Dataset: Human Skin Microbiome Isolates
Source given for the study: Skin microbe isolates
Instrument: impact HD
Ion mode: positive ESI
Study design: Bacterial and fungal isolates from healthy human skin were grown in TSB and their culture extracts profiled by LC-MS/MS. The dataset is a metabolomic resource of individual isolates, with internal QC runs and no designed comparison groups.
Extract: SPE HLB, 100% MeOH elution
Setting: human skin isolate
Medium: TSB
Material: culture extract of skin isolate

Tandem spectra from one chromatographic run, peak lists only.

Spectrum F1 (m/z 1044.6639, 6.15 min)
m/z = 1044.6624
Rel. Int. = 100

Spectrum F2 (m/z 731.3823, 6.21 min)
m/z = 731.3812, 714.3809, 520.3000, 644.0098, 194.9825, 675.3120, 521.3011, 715.3860
Rel. Int. = 100, 8, 6, 5, 5, 4, 3, 3

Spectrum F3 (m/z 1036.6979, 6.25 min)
m/z = 685.4516, 1036.6974, 441.2643, 686.4529, 227.1585, 596.4277, 483.3387, 465.3274, 328.1760, 554.3517
Rel. Int. = 100, 88, 42, 42, 30, 28, 28, 22, 20, 18

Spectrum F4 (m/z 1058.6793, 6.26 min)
m/z = 1058.6781, 814.4963
Rel. Int. = 100, 1

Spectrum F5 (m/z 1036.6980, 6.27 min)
m/z = 685.4507, 1036.6963, 441.2666, 686.4545, 596.4258, 370.2507, 483.3393, 352.2378, 227.1578, 328.1751
Rel. Int. = 100, 85, 50, 46, 33, 30, 30, 27, 25, 20

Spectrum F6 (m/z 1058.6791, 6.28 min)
m/z = 1058.6804, 945.6046
Rel. Int. = 100, 1

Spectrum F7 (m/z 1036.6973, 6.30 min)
m/z = 685.4510, 1036.6984, 441.2657, 686.4598, 596.4265, 483.3397, 227.1581, 352.2370, 370.2513, 465.3294
Rel. Int. = 100, 89, 52, 42, 33, 32, 30, 22, 22, 20

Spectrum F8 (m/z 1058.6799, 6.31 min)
m/z = 1058.6759, 1057.7197, 1058.5818
Rel. Int. = 100, 3, 2

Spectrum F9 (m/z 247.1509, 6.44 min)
m/z = 124.0589, 148.0616, 120.0517, 154.0508, 165.0919, 107.0292, 83.0273, 189.0911, 98.0298, 125.0634
Rel. Int. = 100, 25, 14, 8, 7, 6, 5, 4, 4, 3

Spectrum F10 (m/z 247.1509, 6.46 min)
m/z = 124.0591, 148.0612, 120.0523, 154.0497, 107.0306, 125.0602, 165.0880, 103.0227, 98.0292
Rel. Int. = 100, 19, 17, 9, 9, 5, 4, 4, 3

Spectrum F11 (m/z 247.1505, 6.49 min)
m/z = 124.0593, 148.0618, 120.0534, 165.0897, 125.0627, 107.0301, 154.0469, 70.0290, 83.0250, 103.0248
Rel. Int. = 100, 27, 13, 9, 7, 6, 5, 4, 3, 3

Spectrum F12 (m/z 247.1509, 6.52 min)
m/z = 124.0595, 148.0624, 120.0515, 125.0609, 154.0490, 165.0901, 107.0297, 98.0290, 83.0277, 153.0414
Rel. Int. = 100, 31, 18, 10, 10, 8, 6, 4, 2, 2

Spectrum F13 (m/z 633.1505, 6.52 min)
m/z = 633.1494, 357.0620, 355.0611, 299.0510, 356.0585, 223.0459, 225.0454, 224.0462, 432.0807, 361.0177
Rel. Int. = 100, 5, 5, 5, 5, 4, 4, 3, 2, 2

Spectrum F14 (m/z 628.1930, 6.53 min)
m/z = 355.0603, 223.0463, 356.0608, 359.0179, 299.0490, 284.9968, 225.0250, 285.9987, 357.0591, 300.0510
Rel. Int. = 100, 55, 37, 35, 34, 30, 28, 18, 17, 16

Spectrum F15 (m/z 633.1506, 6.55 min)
m/z = 633.1497, 357.0591, 223.0430, 356.0602, 299.0486, 225.0425, 286.9936, 355.0598, 284.9954, 358.0598
Rel. Int. = 100, 8, 4, 3, 3, 3, 3, 3, 3, 2

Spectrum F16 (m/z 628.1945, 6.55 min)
m/z = 355.0606, 223.0459, 284.9962, 299.0495, 356.0614, 359.0189, 225.0258, 371.0902, 357.0563, 300.0508
Rel. Int. = 100, 57, 52, 47, 44, 31, 27, 21, 20, 16

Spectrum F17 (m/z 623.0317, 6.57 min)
m/z = 623.0321, 540.0043, 477.9851, 558.0147, 393.9643, 475.9896, 455.9825, 413.9694, 415.9662, 331.9431
Rel. Int. = 100, 96, 36, 30, 24, 23, 21, 15, 14, 11

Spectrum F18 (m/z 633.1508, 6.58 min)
m/z = 633.1498, 357.0590, 355.0609, 356.0616, 286.9939, 223.0444, 299.0485, 301.0456, 284.9982, 225.0240
Rel. Int. = 100, 9, 5, 4, 4, 4, 4, 4, 3, 3

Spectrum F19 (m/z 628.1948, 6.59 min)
m/z = 355.0603, 299.0491, 284.9961, 223.0459, 356.0603, 225.0250, 359.0201, 357.0577, 371.0902, 300.0502
Rel. Int. = 100, 49, 47, 46, 37, 35, 33, 22, 21, 17

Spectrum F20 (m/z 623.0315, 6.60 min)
m/z = 623.0314, 540.0038, 477.9850, 558.0150, 393.9636, 475.9896, 455.9825, 413.9696, 415.9655, 331.9433
Rel. Int. = 100, 93, 37, 31, 20, 20, 18, 13, 13, 12

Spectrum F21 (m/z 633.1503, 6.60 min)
m/z = 633.1489, 357.0588, 284.9948, 223.0461, 356.0607, 225.0408, 299.0469, 301.0511, 286.9925, 361.0177
Rel. Int. = 100, 7, 7, 6, 5, 5, 5, 4, 4, 3

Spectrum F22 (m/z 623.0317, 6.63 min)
m/z = 540.0037, 623.0313, 477.9853, 558.0149, 393.9622, 475.9890, 455.9835, 415.9659, 413.9708, 331.9440
Rel. Int. = 100, 100, 38, 31, 23, 22, 17, 13, 13, 13

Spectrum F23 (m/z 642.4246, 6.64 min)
m/z = 642.4238, 133.0608, 391.2939, 196.9702, 520.5084, 640.4311
Rel. Int. = 100, 4, 3, 2, 2, 2

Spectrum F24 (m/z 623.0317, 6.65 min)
m/z = 623.0317, 540.0037, 477.9855, 558.0152, 475.9887, 393.9637, 455.9835, 415.9657, 413.9696, 331.9432
Rel. Int. = 100, 98, 40, 30, 24, 23, 22, 15, 15, 13

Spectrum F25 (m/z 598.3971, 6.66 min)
m/z = 598.3958, 596.5988, 133.0603, 595.5873, 311.2830, 144.0529, 312.3119, 166.0686, 177.0885
Rel. Int. = 100, 5, 4, 3, 3, 2, 2, 2, 1

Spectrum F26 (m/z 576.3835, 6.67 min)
m/z = 576.3843, 144.0504, 89.0264, 573.4456, 377.2007, 405.3264, 289.1483, 123.0134, 573.5090
Rel. Int. = 100, 3, 2, 2, 1, 1, 1, 1, 1

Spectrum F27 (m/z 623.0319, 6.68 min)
m/z = 623.0318, 540.0040, 477.9850, 558.0145, 393.9629, 475.9898, 455.9821, 413.9700, 415.9659, 331.9429
Rel. Int. = 100, 93, 37, 29, 21, 20, 19, 13, 12, 10

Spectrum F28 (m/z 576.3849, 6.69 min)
m/z = 576.3834, 177.0872, 144.0524, 573.4361
Rel. Int. = 100, 3, 2, 2

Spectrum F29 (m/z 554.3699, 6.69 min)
m/z = 554.3706, 223.0456, 551.6349, 326.1966, 283.2532, 177.0890, 552.6285, 133.0596, 263.1223, 298.2675
Rel. Int. = 100, 5, 4, 3, 2, 2, 2, 2, 2, 2

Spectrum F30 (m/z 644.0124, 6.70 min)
m/z = 642.4238, 644.0119, 123.0150, 269.1224
Rel. Int. = 100, 9, 5, 5
